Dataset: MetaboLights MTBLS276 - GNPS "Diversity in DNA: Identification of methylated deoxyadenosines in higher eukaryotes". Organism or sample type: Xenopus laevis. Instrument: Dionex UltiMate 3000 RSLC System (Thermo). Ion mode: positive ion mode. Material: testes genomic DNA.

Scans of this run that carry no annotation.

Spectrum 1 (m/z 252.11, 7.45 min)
mz_values = [56.0496, 59.0494, 83.0854, 95.0854, 104.0705, 109.0645, 109.1012, 111.0440, 113.0597, 121.1013, 123.0418, 123.0803, 125.0957, 128.0704, 135.1167, 136.0618, 137.0582, 146.0812, 147.1168, 148.0772, 149.0961, 149.1324, 153.0909, 162.9487, 167.0548, 182.0315, 191.1431, 193.0847, 193.1224, 195.1008, 195.1380, 204.1040, 210.0263, 211.9767, 233.1319, 233.1529]
intensity_values = [12, 43, 16, 14, 100, 7, 18, 20, 13, 18, 14, 33, 13, 21, 7, 16, 7, 50, 14, 40, 8, 14, 7, 7, 8, 7, 14, 16, 15, 7, 7, 31, 24, 30, 7, 7]

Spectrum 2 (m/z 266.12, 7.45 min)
mz_values = [57.0701, 59.0494, 73.0283, 89.0597, 95.0855, 97.1009, 100.0755, 104.0706, 109.1010, 113.0597, 115.1116, 117.0910, 121.0646, 121.1014, 122.0811, 123.0803, 137.0960, 144.0630, 164.0492, 169.0860, 173.1537, 196.0107, 198.0068, 198.0252, 200.0228, 200.0768, 201.0799, 206.0342, 209.1170, 219.0915, 219.9844, 224.0058, 225.1486, 226.0011, 247.1693, 249.2073]
intensity_values = [10, 100, 2, 6, 2, 2, 5, 3, 3, 2, 18, 7, 2, 2, 3, 4, 1, 3, 7, 1, 13, 5, 8, 2, 4, 1, 3, 2, 4, 5, 2, 8, 3, 13, 3, 3]

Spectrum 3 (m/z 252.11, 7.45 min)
mz_values = [56.0496, 59.0495, 83.0853, 86.0596, 95.0853, 101.0592, 104.0705, 107.0857, 109.1010, 111.0440, 113.0598, 119.0859, 121.1015, 123.0418, 123.0803, 125.0597, 128.0702, 136.0615, 137.0963, 146.0811, 147.1166, 148.0769, 149.1324, 159.1170, 162.9479, 167.0553, 175.1117, 187.1475, 191.1436, 193.0849, 193.1219, 195.1013, 204.1038, 210.0267, 211.9765, 233.1298]
intensity_values = [15, 46, 16, 7, 8, 7, 100, 8, 20, 23, 17, 7, 8, 17, 35, 8, 17, 20, 9, 65, 8, 38, 21, 14, 7, 7, 16, 7, 8, 16, 9, 8, 35, 21, 38, 16]

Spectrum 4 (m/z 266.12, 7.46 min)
mz_values = [57.0702, 59.0494, 73.0283, 89.0596, 95.0856, 100.0755, 104.0706, 109.0645, 111.0437, 111.0803, 113.0596, 115.1116, 117.0911, 122.0811, 123.0805, 133.0857, 137.0960, 144.0633, 164.0496, 169.0859, 173.1535, 182.0602, 196.0113, 198.0068, 198.0259, 200.0227, 200.0766, 206.0341, 207.0183, 209.1172, 219.0920, 220.0761, 224.0058, 225.1487, 226.0014, 249.2062]
intensity_values = [9, 100, 3, 3, 2, 4, 3, 3, 1, 2, 1, 18, 5, 4, 5, 3, 4, 4, 10, 2, 13, 2, 5, 6, 2, 4, 3, 3, 1, 3, 5, 1, 5, 3, 15, 3]

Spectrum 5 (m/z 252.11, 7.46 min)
mz_values = [56.0496, 59.0493, 81.0698, 83.0855, 95.0853, 101.0595, 104.0705, 107.0852, 109.1013, 111.0439, 113.0596, 119.0854, 121.1010, 123.0416, 123.0803, 123.1164, 125.0960, 128.0703, 133.1010, 136.0614, 146.0810, 147.1168, 148.0775, 149.1322, 153.0912, 159.1164, 175.1119, 177.1274, 191.1425, 193.0849, 193.1224, 195.1009, 204.1035, 210.0266, 211.9766, 235.1328]
intensity_values = [7, 54, 9, 19, 20, 8, 100, 16, 16, 17, 22, 8, 19, 17, 33, 7, 7, 24, 8, 21, 64, 9, 34, 27, 8, 8, 18, 19, 17, 18, 9, 18, 28, 18, 45, 7]

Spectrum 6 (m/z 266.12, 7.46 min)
mz_values = [57.0336, 57.0702, 59.0494, 73.0283, 89.0596, 100.0754, 109.0644, 109.1009, 111.0801, 115.1117, 117.0910, 121.1011, 122.0811, 123.0802, 123.1165, 132.0652, 133.0857, 137.0961, 144.0630, 164.0495, 169.0857, 173.1534, 196.0117, 198.0071, 200.0227, 200.0764, 206.0327, 207.0185, 209.1168, 219.0919, 224.0053, 225.0097, 225.1486, 226.0010, 247.1693, 249.2067]
intensity_values = [1, 8, 100, 3, 5, 3, 3, 3, 1, 18, 5, 1, 3, 4, 1, 1, 3, 3, 3, 8, 3, 12, 4, 7, 4, 2, 5, 1, 1, 4, 5, 3, 3, 13, 3, 3]

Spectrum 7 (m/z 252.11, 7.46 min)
mz_values = [59.0493, 83.0854, 95.0854, 104.0705, 107.0854, 109.0646, 109.1010, 111.0437, 113.0595, 115.0756, 121.1009, 123.0414, 123.0803, 125.0596, 128.0707, 133.1013, 135.1168, 136.0614, 137.0962, 146.0810, 147.1169, 148.0777, 149.1325, 159.1167, 167.0553, 175.1114, 177.1274, 182.0317, 191.1434, 193.0845, 195.1015, 197.1166, 204.1028, 210.0267, 211.9772, 235.1326]
intensity_values = [37, 14, 17, 100, 9, 8, 21, 16, 26, 14, 20, 26, 45, 8, 27, 8, 16, 20, 14, 64, 9, 33, 9, 8, 14, 17, 17, 8, 9, 15, 15, 8, 36, 18, 29, 15]

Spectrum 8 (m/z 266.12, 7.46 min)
mz_values = [57.0702, 59.0494, 69.0699, 73.0284, 89.0596, 100.0756, 104.0706, 109.0647, 111.0803, 113.0596, 115.1117, 117.0909, 121.1011, 122.0813, 123.0803, 132.0650, 133.0859, 137.0962, 144.0628, 164.0496, 169.0859, 173.1534, 196.0115, 198.0068, 198.0250, 200.0224, 200.0769, 206.0332, 207.0185, 209.1170, 219.0915, 224.0063, 225.1476, 226.0010, 247.1691, 249.2066]
intensity_values = [10, 100, 2, 2, 4, 4, 3, 2, 2, 2, 18, 8, 1, 2, 4, 3, 3, 3, 3, 9, 4, 11, 4, 7, 1, 4, 1, 3, 2, 3, 5, 8, 3, 14, 1, 2]

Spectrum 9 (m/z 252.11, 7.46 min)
mz_values = [56.0497, 59.0495, 83.0855, 95.0854, 99.0805, 100.0754, 103.0387, 104.0706, 105.0739, 107.0855, 109.1012, 111.0440, 113.0596, 121.1010, 123.0417, 123.0801, 128.0705, 135.1169, 136.0621, 146.0809, 147.1170, 148.0772, 149.1326, 153.0912, 159.1158, 162.9480, 167.0558, 175.1118, 182.0318, 191.1427, 193.0851, 195.1005, 204.1043, 210.0262, 211.9770, 233.1311]
intensity_values = [8, 42, 15, 14, 6, 6, 6, 100, 6, 8, 14, 6, 15, 18, 17, 28, 19, 8, 14, 68, 17, 31, 15, 7, 7, 6, 6, 6, 7, 7, 15, 14, 28, 21, 25, 13]

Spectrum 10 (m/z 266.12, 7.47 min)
mz_values = [57.0701, 59.0494, 73.0283, 89.0595, 95.0855, 100.0755, 104.0706, 109.0646, 109.1012, 115.1116, 117.0908, 121.1011, 123.0803, 133.0860, 137.0963, 144.0631, 164.0499, 165.0908, 169.0859, 173.1533, 196.0110, 198.0068, 198.0256, 200.0225, 200.0758, 206.0336, 209.1177, 219.0924, 219.1743, 224.0054, 225.0084, 225.1488, 226.0010, 247.1695, 249.1846, 249.2068]
intensity_values = [9, 100, 3, 5, 4, 5, 2, 3, 3, 19, 6, 4, 5, 3, 2, 4, 9, 2, 3, 13, 8, 8, 2, 5, 3, 4, 3, 4, 2, 6, 1, 2, 14, 4, 4, 1]

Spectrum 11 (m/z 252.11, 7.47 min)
mz_values = [56.0497, 57.0700, 59.0493, 95.0855, 100.0755, 101.0597, 104.0704, 107.0853, 109.1012, 111.0440, 113.0596, 115.0755, 120.0807, 121.1012, 123.0417, 123.0804, 128.0706, 135.1171, 136.0616, 146.0809, 147.1169, 148.0775, 149.1325, 167.0560, 175.1119, 177.1275, 182.0314, 193.0847, 193.1582, 195.1012, 197.1175, 204.1033, 210.0267, 211.9765, 233.1302, 235.1334]
intensity_values = [15, 6, 47, 7, 7, 7, 100, 7, 19, 7, 9, 12, 8, 7, 16, 38, 15, 6, 17, 54, 6, 39, 14, 8, 8, 7, 8, 6, 6, 6, 7, 26, 19, 28, 18, 8]

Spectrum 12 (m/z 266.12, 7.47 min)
mz_values = [57.0701, 59.0494, 73.0283, 89.0596, 97.1007, 100.0755, 104.0707, 107.0856, 109.0647, 109.1010, 111.0440, 115.1117, 117.0908, 121.1009, 122.0808, 123.0803, 137.0962, 144.0630, 164.0493, 165.9813, 169.0855, 173.1536, 181.0764, 196.0111, 198.0070, 198.0266, 200.0229, 206.0337, 219.0923, 224.0063, 225.0090, 225.1485, 226.0014, 247.1688, 249.1837, 249.2065]
intensity_values = [11, 100, 4, 5, 2, 4, 2, 2, 2, 4, 2, 23, 5, 2, 2, 5, 4, 4, 8, 2, 4, 11, 2, 8, 10, 4, 6, 4, 5, 8, 3, 2, 15, 2, 2, 2]

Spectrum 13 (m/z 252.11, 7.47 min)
mz_values = [56.0498, 59.0494, 81.0701, 83.0852, 101.0596, 104.0705, 107.0855, 109.1011, 111.0438, 113.0597, 121.1012, 123.0416, 123.0802, 123.1168, 128.0704, 135.0801, 135.1164, 136.0617, 137.0961, 146.0811, 147.1171, 148.0771, 149.1326, 151.1112, 162.9481, 175.1118, 177.1272, 191.1432, 193.0850, 193.1224, 195.1011, 204.1039, 210.0264, 211.9771, 233.1314, 233.1537]
intensity_values = [7, 44, 7, 7, 8, 100, 7, 26, 15, 24, 16, 17, 29, 9, 20, 8, 8, 17, 9, 73, 8, 37, 8, 7, 7, 18, 9, 8, 15, 16, 9, 35, 21, 34, 14, 8]

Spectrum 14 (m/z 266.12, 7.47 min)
mz_values = [57.0336, 57.0702, 59.0494, 73.0283, 89.0595, 100.0755, 104.0704, 109.1013, 113.0597, 115.1117, 117.0909, 121.1008, 123.0802, 133.0855, 137.0961, 139.0751, 144.0630, 149.0961, 164.0497, 169.0854, 173.1533, 179.1052, 182.0605, 196.0114, 198.0069, 200.0227, 200.0767, 206.0337, 219.0922, 224.0061, 225.0096, 225.1482, 226.0014, 247.1691, 249.1842, 249.2068]
intensity_values = [2, 9, 100, 4, 5, 6, 2, 2, 2, 18, 5, 5, 5, 2, 4, 2, 6, 2, 9, 4, 11, 2, 2, 6, 11, 4, 4, 5, 5, 9, 2, 2, 16, 3, 2, 2]

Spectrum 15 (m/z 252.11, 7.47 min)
mz_values = [56.0497, 59.0494, 95.0853, 100.0754, 104.0704, 107.0851, 109.0645, 109.1010, 111.0441, 113.0598, 121.1012, 123.0416, 123.0803, 123.1163, 128.0703, 133.1011, 135.0802, 136.0618, 146.0811, 148.0770, 149.1326, 159.1167, 162.9475, 167.0551, 175.1118, 175.1475, 182.0311, 193.0845, 193.1225, 195.1006, 204.1033, 210.0261, 210.9676, 211.9761, 233.1300, 233.1527]
intensity_values = [8, 44, 17, 7, 100, 6, 9, 8, 20, 8, 15, 22, 39, 6, 23, 7, 7, 25, 70, 36, 10, 7, 13, 17, 8, 8, 8, 18, 7, 9, 30, 20, 7, 33, 21, 8]

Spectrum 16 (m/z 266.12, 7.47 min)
mz_values = [57.0701, 59.0494, 73.0283, 89.0595, 95.0854, 100.0755, 104.0706, 109.1012, 113.0597, 115.1116, 117.0908, 121.1014, 123.0806, 132.0658, 133.0861, 133.1008, 137.0958, 144.0631, 149.0957, 163.9849, 164.0498, 165.9812, 169.0858, 173.1533, 196.0113, 198.0070, 200.0226, 200.0766, 206.0337, 209.1175, 219.0920, 224.0063, 225.1487, 226.0014, 247.1689, 249.1839]
intensity_values = [12, 100, 5, 8, 2, 6, 2, 5, 2, 23, 6, 3, 9, 2, 2, 2, 5, 6, 2, 2, 11, 2, 6, 13, 6, 12, 8, 2, 6, 3, 7, 7, 2, 26, 3, 4]

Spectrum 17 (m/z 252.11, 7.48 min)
mz_values = [56.0497, 59.0494, 95.0856, 100.0755, 104.0705, 107.0852, 109.0647, 109.1011, 113.0596, 119.0854, 121.1010, 123.0417, 123.0802, 123.1166, 125.0957, 128.0706, 133.1011, 135.1167, 136.0617, 137.0960, 146.0811, 147.1166, 148.0773, 149.1326, 167.0556, 175.1119, 191.1425, 193.0850, 193.1231, 193.1585, 195.1016, 204.1038, 210.0267, 211.9774, 233.1320, 235.1690]
intensity_values = [10, 56, 10, 8, 100, 20, 10, 23, 18, 10, 18, 20, 39, 8, 10, 23, 20, 19, 24, 8, 79, 17, 50, 21, 8, 8, 8, 18, 10, 8, 23, 32, 10, 32, 10, 10]

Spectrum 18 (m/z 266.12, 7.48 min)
mz_values = [57.0701, 59.0494, 73.0283, 89.0595, 95.0855, 100.0757, 104.0704, 107.0493, 109.0646, 109.1010, 111.0440, 113.0594, 115.1116, 117.0909, 121.1013, 122.0814, 123.0422, 123.0804, 137.0960, 139.0754, 144.0633, 147.1169, 164.0496, 173.1533, 196.0109, 198.0072, 198.0253, 200.0225, 200.0760, 206.0329, 219.0923, 219.1748, 224.0066, 226.0012, 247.1690, 249.1845]
intensity_values = [9, 100, 5, 7, 7, 5, 3, 6, 3, 6, 3, 3, 21, 6, 3, 5, 3, 8, 3, 3, 7, 4, 14, 12, 9, 14, 4, 7, 5, 6, 8, 3, 10, 27, 3, 6]

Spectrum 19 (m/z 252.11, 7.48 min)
mz_values = [56.0496, 59.0494, 83.0854, 89.0596, 95.0855, 98.0599, 104.0705, 107.0854, 109.0646, 109.1012, 111.0441, 111.0801, 113.0596, 119.0855, 121.1011, 123.0418, 123.0800, 128.0704, 133.1012, 135.1168, 136.0616, 137.0581, 137.0962, 146.0811, 148.0776, 149.1324, 175.1116, 193.0846, 193.1216, 195.1007, 204.1039, 210.0267, 211.9766, 233.1293, 233.1523, 235.1330]
intensity_values = [8, 56, 9, 8, 17, 10, 100, 18, 10, 9, 17, 9, 23, 9, 25, 22, 39, 25, 9, 9, 23, 9, 19, 62, 39, 10, 10, 22, 10, 17, 25, 23, 39, 18, 9, 16]

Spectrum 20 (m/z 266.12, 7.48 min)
mz_values = [57.0700, 59.0494, 73.0282, 89.0596, 95.0853, 100.0754, 104.0705, 107.0492, 107.0855, 109.0649, 109.1011, 111.0798, 113.0597, 115.1117, 117.0907, 121.1008, 122.0811, 123.0800, 123.1163, 144.0633, 164.0494, 165.9807, 169.0858, 173.1539, 189.1276, 196.0113, 198.0067, 200.0224, 206.0338, 209.1172, 219.0922, 224.0065, 225.0079, 226.0014, 247.1683, 249.1834]
intensity_values = [8, 100, 7, 8, 3, 6, 3, 10, 3, 3, 3, 3, 4, 18, 3, 6, 3, 12, 3, 8, 18, 3, 7, 10, 3, 8, 9, 7, 6, 3, 7, 13, 3, 24, 7, 3]

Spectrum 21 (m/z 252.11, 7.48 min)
mz_values = [56.0496, 57.0700, 59.0494, 83.0853, 95.0853, 104.0705, 107.0857, 109.0648, 109.1010, 111.0443, 115.0752, 120.0807, 121.1012, 123.0419, 123.0806, 125.0594, 125.0961, 128.0704, 135.1163, 136.0616, 137.0583, 137.0958, 146.0810, 148.0772, 149.0954, 153.0906, 167.0556, 175.1116, 182.0314, 193.0847, 193.1221, 195.1012, 204.1028, 210.0263, 211.9772, 233.1302]
intensity_values = [7, 7, 37, 6, 6, 100, 13, 6, 15, 5, 6, 6, 15, 16, 31, 8, 7, 15, 6, 17, 6, 14, 62, 44, 6, 7, 7, 8, 7, 17, 7, 16, 27, 15, 31, 8]

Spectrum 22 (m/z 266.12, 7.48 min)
mz_values = [57.0700, 59.0494, 71.0491, 73.0283, 83.0489, 89.0596, 95.0855, 100.0755, 101.0595, 107.0489, 109.1011, 111.0443, 115.1117, 117.0909, 121.1010, 122.0810, 123.0804, 132.0654, 133.0855, 135.1170, 144.0630, 164.0492, 169.0856, 173.1537, 178.0390, 196.0117, 198.0070, 198.0265, 200.0223, 206.0336, 219.0922, 224.0068, 225.0081, 226.0012, 247.1687, 249.1845]
intensity_values = [12, 100, 3, 5, 3, 8, 4, 9, 10, 20, 5, 4, 21, 3, 5, 7, 12, 3, 4, 3, 10, 21, 4, 11, 3, 14, 15, 7, 10, 9, 11, 19, 8, 33, 3, 9]

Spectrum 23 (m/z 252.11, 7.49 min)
mz_values = [56.0496, 59.0493, 83.0854, 89.0597, 95.0854, 100.0752, 101.0596, 104.0706, 107.0855, 109.1011, 111.0437, 113.0595, 121.1011, 123.0420, 123.0805, 125.0957, 128.0703, 133.1011, 136.0613, 137.0581, 146.0811, 147.1167, 148.0771, 159.1164, 162.9479, 167.0554, 175.1099, 182.0313, 193.0841, 193.1215, 195.1012, 204.1041, 210.0263, 211.9769, 233.1317, 235.1338]
intensity_values = [15, 37, 6, 7, 14, 9, 8, 100, 7, 9, 9, 9, 9, 19, 30, 7, 24, 8, 17, 7, 68, 8, 31, 8, 7, 9, 12, 16, 16, 8, 21, 29, 19, 32, 6, 7]

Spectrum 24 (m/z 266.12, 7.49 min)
mz_values = [57.0700, 59.0494, 73.0282, 83.0491, 89.0595, 95.0852, 100.0757, 101.0597, 104.0706, 107.0490, 109.0648, 109.1010, 111.0439, 113.0598, 115.1116, 121.1009, 123.0804, 133.0858, 135.1163, 137.0960, 144.0630, 164.0497, 169.0857, 173.1537, 196.0115, 198.0071, 198.0268, 200.0227, 206.0331, 209.1168, 219.0921, 219.1733, 224.0061, 225.0088, 226.0015, 247.1699]
intensity_values = [11, 100, 10, 5, 12, 5, 10, 5, 9, 32, 10, 11, 5, 5, 19, 8, 15, 5, 5, 6, 11, 21, 11, 11, 18, 26, 11, 14, 10, 5, 14, 5, 20, 6, 41, 9]

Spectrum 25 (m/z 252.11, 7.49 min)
mz_values = [56.0497, 59.0494, 83.0853, 95.0855, 101.0596, 104.0704, 107.0854, 109.1010, 111.0439, 113.0593, 119.0853, 121.1011, 122.0809, 123.0418, 123.0805, 128.0703, 135.1163, 136.0617, 137.0963, 146.0809, 147.1169, 148.0774, 149.1323, 159.1167, 162.9480, 175.1112, 182.0321, 187.1488, 193.0849, 193.1221, 195.1003, 204.1034, 210.0268, 211.9773, 233.1298, 235.1335]
intensity_values = [9, 47, 9, 6, 7, 100, 8, 17, 7, 7, 9, 19, 6, 20, 36, 25, 7, 19, 7, 69, 6, 35, 7, 9, 7, 8, 7, 7, 9, 15, 8, 34, 7, 35, 15, 8]

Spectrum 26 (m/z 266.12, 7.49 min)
mz_values = [57.0700, 59.0494, 71.0491, 73.0283, 83.0490, 89.0595, 100.0759, 101.0595, 104.0704, 107.0490, 109.0645, 109.1009, 111.0438, 115.1116, 121.1007, 122.0807, 123.0802, 137.0960, 144.0635, 151.1116, 164.0497, 169.0853, 173.1537, 178.0390, 196.0115, 198.0069, 198.0254, 200.0225, 200.0771, 206.0334, 209.1167, 219.0919, 224.0057, 225.0084, 226.0015, 247.1699]
intensity_values = [18, 100, 11, 6, 11, 14, 19, 11, 10, 40, 5, 5, 11, 22, 6, 6, 17, 10, 11, 5, 31, 13, 10, 5, 22, 35, 8, 11, 11, 6, 6, 16, 27, 5, 51, 5]

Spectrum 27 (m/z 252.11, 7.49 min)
mz_values = [59.0494, 83.0854, 95.0855, 97.0648, 98.0599, 98.9840, 101.0594, 104.0705, 107.0854, 109.0648, 111.0439, 113.0597, 120.0804, 121.1015, 123.0415, 123.0803, 123.1174, 125.0597, 125.0958, 128.0705, 136.0619, 146.0809, 147.1170, 148.0774, 159.1168, 167.0554, 175.1117, 182.0318, 191.1434, 193.0846, 193.1225, 195.1011, 204.1038, 210.0260, 211.9765, 233.1315]
intensity_values = [42, 8, 15, 7, 7, 7, 7, 100, 8, 7, 9, 19, 9, 8, 16, 32, 8, 7, 9, 16, 18, 74, 8, 35, 7, 8, 14, 9, 8, 20, 15, 8, 28, 16, 30, 16]

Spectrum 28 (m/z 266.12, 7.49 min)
mz_values = [57.0701, 59.0494, 71.0490, 73.0282, 83.0492, 89.0595, 95.0853, 100.0753, 101.0596, 107.0491, 109.1012, 111.0802, 113.0595, 115.1116, 121.0648, 121.1008, 122.0812, 123.0804, 133.0861, 137.0958, 139.0757, 144.0632, 164.0497, 169.0857, 173.1534, 182.0602, 196.0115, 198.0070, 198.0267, 200.0226, 206.0335, 219.0925, 224.0064, 225.0097, 226.0010, 249.1845]
intensity_values = [17, 100, 13, 13, 25, 22, 15, 18, 19, 68, 17, 8, 8, 15, 8, 16, 8, 26, 16, 14, 8, 14, 27, 13, 15, 8, 17, 32, 13, 17, 17, 17, 23, 14, 64, 8]

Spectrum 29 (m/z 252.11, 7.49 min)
mz_values = [56.0496, 59.0494, 83.0853, 95.0854, 97.0648, 100.0755, 104.0705, 107.0852, 109.0649, 109.1011, 111.0439, 111.0802, 113.0594, 121.1010, 122.0806, 123.0418, 123.0804, 125.0597, 125.0959, 128.0701, 133.1012, 135.1167, 136.0616, 137.0963, 146.0812, 147.1171, 148.0772, 149.1320, 175.1115, 175.1478, 193.0849, 193.1220, 195.1009, 204.1036, 210.0266, 211.9764]
intensity_values = [10, 56, 10, 8, 16, 9, 100, 9, 9, 18, 9, 8, 22, 19, 8, 24, 38, 9, 17, 10, 16, 9, 24, 18, 73, 8, 39, 15, 22, 16, 10, 16, 16, 39, 15, 40]

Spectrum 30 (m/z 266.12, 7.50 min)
mz_values = [57.0700, 59.0494, 69.0698, 71.0490, 73.0283, 83.0491, 89.0598, 95.0856, 100.0755, 101.0594, 104.0705, 107.0491, 109.1011, 111.0805, 113.0595, 115.1116, 121.0647, 121.1013, 122.0811, 123.0803, 137.0960, 144.0630, 159.0806, 164.0493, 169.0859, 182.0609, 196.0112, 198.0071, 198.0249, 200.0224, 206.0333, 219.0915, 224.0060, 225.0067, 226.0013, 249.1844]
intensity_values = [13, 77, 11, 17, 13, 31, 22, 13, 14, 25, 7, 100, 15, 7, 6, 18, 7, 12, 15, 23, 15, 13, 6, 32, 7, 6, 21, 35, 9, 20, 12, 17, 23, 10, 70, 18]
